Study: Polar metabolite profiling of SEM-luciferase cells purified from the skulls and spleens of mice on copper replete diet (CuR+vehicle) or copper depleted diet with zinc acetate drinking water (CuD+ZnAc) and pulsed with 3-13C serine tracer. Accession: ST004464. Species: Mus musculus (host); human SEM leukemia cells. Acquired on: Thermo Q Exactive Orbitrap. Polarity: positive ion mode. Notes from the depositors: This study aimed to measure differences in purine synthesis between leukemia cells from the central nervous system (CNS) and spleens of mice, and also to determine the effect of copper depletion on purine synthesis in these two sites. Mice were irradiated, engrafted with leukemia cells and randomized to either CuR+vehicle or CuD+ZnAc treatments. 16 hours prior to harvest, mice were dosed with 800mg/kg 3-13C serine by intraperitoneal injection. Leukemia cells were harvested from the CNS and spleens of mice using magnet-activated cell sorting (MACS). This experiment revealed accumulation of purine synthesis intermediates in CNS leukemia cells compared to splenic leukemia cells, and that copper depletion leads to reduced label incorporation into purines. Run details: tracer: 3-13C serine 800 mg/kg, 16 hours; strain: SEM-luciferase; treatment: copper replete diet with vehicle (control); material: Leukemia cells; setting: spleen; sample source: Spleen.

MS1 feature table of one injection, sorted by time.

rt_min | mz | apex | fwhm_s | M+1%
2.73 | 186.148 | 2.4e5 | 10 | -
2.73 | 290.113 | 2.4e5 | 7 | -
2.75 | 472.886 | 1.6e6 | 15 | -
2.75 | 156.137 | 2.6e5 | 13 | -
2.76 | 85.076 | 1.1e6 | 9 | -
2.76 | 127.050 | 4.6e5 | 21 | -
2.76 | 231.165 | 2.7e5 | 9 | -
2.76 | 155.106 | 2.4e5 | 8 | -
2.78 | 224.106 | 6.3e5 | 24 | -
2.78 | 221.098 | 5.5e5 | 22 | -
2.78 | 144.065 | 4.2e5 | 38 | -
2.78 | 310.099 | 3.2e5 | 18 | -
2.78 | 498.849 | 3.0e5 | 14 | -
2.78 | 243.092 | 2.7e5 | 9 | -
2.78 | 716.488 | 2.4e5 | 40 | -
2.78 | 300.144 | 2.2e5 | 7 | -
2.80 | 153.065 | 8.6e5 | 14 | -
2.80 | 254.153 | 3.9e5 | 26 | -
2.80 | 204.085 | 3.6e5 | 14 | -
2.80 | 815.601 | 2.9e5 | 24 | -
2.80 | 353.307 | 2.9e5 | 78 | -
2.80 | 154.049 | 2.8e5 | 15 | -
2.80 | 666.234 | 2.7e5 | 16 | -
2.80 | 413.370 | 2.4e5 | 8 | -
2.80 | 74.060 | 2.3e5 | 13 | -
2.82 | 170.092 | 1.5e6 | 15 | -
2.82 | 879.851 | 1.0e6 | 11 | -
2.82 | 204.121 | 6.3e5 | 22 | -
2.82 | 905.865 | 5.0e5 | 14 | -
2.82 | 246.091 | 4.2e5 | 17 | -
2.82 | 161.091 | 4.2e5 | 17 | -
2.82 | 881.848 | 4.1e5 | 14 | -
2.82 | 910.820 | 3.7e5 | 10 | -
2.82 | 250.122 | 3.0e5 | 10 | -
2.82 | 328.095 | 2.8e5 | 9 | -
2.82 | 461.228 | 2.8e5 | 8 | -
2.84 | 875.890 | 1.2e6 | 17 | -
2.84 | 229.150 | 1.0e6 | 37 | -
2.84 | 209.100 | 7.3e5 | 23 | -
2.84 | 900.831 | 6.5e5 | 9 | 48
